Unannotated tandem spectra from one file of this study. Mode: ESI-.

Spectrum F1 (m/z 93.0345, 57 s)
91.0302:100

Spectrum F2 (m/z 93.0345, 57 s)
93.0346:2,
92.9279:100

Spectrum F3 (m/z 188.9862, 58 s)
181.0871:7,
181.0622:2,
181.0504:3,
181.0179:2,
181.0013:2,
180.1029:100,
180.0747:6,
180.0665:18,
180.0335:70,
137.0606:2,
136.0768:12,
122.0329:19,
121.0294:6,
116.0716:37,
80.9650:2,
79.9816:1,
79.9573:23

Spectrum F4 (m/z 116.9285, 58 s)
114.0557:2,
113.0549:100,
113.0489:24,
113.0243:2

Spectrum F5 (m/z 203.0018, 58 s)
191.0562:4,
191.0480:2,
191.0182:2,
165.0387:3,
121.0488:7,
120.0457:1,
109.0465:4,
108.0423:100,
77.0284:3,
75.0127:2

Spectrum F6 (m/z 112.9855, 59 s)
108.0424:42,
77.0285:100,
75.0128:39

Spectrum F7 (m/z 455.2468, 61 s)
381.1384:3,
261.0959:100,
247.0802:3,
216.0898:3

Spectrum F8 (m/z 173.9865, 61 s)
168.0244:1,
167.0211:100,
124.0152:31,
96.0203:3

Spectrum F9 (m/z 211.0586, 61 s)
198.9542:29,
198.1135:66,
198.0773:3,
197.9579:20,
197.8079:100,
180.9433:1,
162.8391:42,
160.8420:16,
154.1239:3,
86.0610:2

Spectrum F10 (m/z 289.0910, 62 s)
203.0144:1,
140.9867:3,
96.9695:100,
78.9590:33

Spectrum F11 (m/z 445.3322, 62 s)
369.1982:1,
311.1688:8,
296.8837:2,
294.8879:12,
276.8771:2,
173.1044:100,
172.9578:1,
156.0780:4,
131.0826:30

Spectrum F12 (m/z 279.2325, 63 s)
176.0441:100,
131.0462:2,
108.0567:2,
81.0458:5,
80.0380:1

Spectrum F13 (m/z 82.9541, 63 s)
82.9541:34,
82.0298:100

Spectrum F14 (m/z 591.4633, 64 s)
471.2417:100,
263.1005:3,
261.0958:3,
96.9598:1,
89.0243:3,
89.0129:4,
88.0121:4,
87.0087:32

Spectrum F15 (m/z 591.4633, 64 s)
249.0468:21,
227.0649:15,
167.0438:15,
145.0619:100,
141.0170:18,
127.0513:3

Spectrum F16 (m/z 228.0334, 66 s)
213.1861:20,
213.1492:19,
213.1130:100,
213.0879:22,
213.0562:25,
213.0305:29,
213.0155:27,
212.9281:14,
197.9920:26,
195.1024:12,
174.9617:8,
174.9547:45,
169.1234:67,
154.0144:25,
151.1126:15,
96.9219:28,
94.9250:87,
92.9278:18

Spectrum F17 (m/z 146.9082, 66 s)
144.0452:24,
143.1076:95,
143.0712:100,
143.0359:11,
143.0250:19,
142.8999:11,
125.0605:8,
99.0813:6,
97.0657:11,
91.0332:5,
83.0501:8

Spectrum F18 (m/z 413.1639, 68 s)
351.0572:100,
351.0097:24,
333.0397:7,
291.0357:9,
289.0494:3,
275.0340:13,
271.0389:2,
269.0628:3,
255.0622:5,
227.0523:3,
211.0724:9,
183.0774:2,
175.0248:52,
173.9864:18,
167.0826:27,
157.0143:3,
115.0036:10,
113.0244:2

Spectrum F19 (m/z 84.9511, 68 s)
83.0138:1,
82.9542:100

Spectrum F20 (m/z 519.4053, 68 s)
126.9049:100

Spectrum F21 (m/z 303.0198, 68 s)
275.1441:21,
274.8806:100,
257.1338:5,
256.8954:2,
232.9245:2,
214.1277:1,
146.1011:1,
129.0387:1,
128.0352:2

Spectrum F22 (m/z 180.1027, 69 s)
172.9578:15,
154.9473:100,
111.0087:5,
76.9700:1

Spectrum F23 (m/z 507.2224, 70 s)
411.0163:7,
393.0064:4,
367.0274:3,
353.0114:16,
333.0396:9,
329.0303:3,
289.0489:3,
275.0339:9,
273.0727:100,
257.0235:7,
251.9636:18,
211.0725:5,
201.0880:16,
173.9864:13,
172.9579:16,
167.0826:14,
157.0982:7,
154.9472:3

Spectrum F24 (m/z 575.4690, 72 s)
467.3738:100,
467.3154:36,
449.3633:15,
423.3830:1,
405.3727:1

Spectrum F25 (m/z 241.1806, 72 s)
224.0690:6,
224.0562:29,
224.0386:21,
224.0022:8,
207.0118:26,
206.0278:60,
180.0666:20,
165.0431:20,
164.0717:5,
164.0354:5,
147.0451:8,
144.0454:23,
123.0451:39,
108.0215:4,
100.0040:100,
94.9806:16,
93.9965:17,
78.9590:4

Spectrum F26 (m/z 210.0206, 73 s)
197.0496:11,
153.0597:2,
152.0564:100,
137.0245:1,
121.0295:1,
103.0077:2,
93.0345:50,
87.0087:9,
77.0285:1

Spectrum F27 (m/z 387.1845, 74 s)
337.1419:8,
318.8883:4,
274.8808:2,
169.0256:70,
168.0244:49,
168.0179:11,
167.0210:100,
124.0151:1,
96.9695:58,
78.9590:18

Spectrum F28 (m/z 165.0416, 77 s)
160.1059:3,
159.1026:100,
158.9118:3,
157.0870:3,
141.0921:8,
115.1128:1,
113.0971:29,
99.0815:7

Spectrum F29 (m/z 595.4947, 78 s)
478.1977:61,
460.1873:35,
450.2029:15,
434.2086:13,
432.1920:5,
416.1979:3,
406.2129:3,
406.1772:7,
388.1667:4,
302.1396:3,
285.1243:100,
253.1344:49,
241.1344:14,
239.1189:7,
194.0822:5,
180.0665:47,
148.0767:18,
113.0245:6

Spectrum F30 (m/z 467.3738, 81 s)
387.1848:100,
96.9600:8
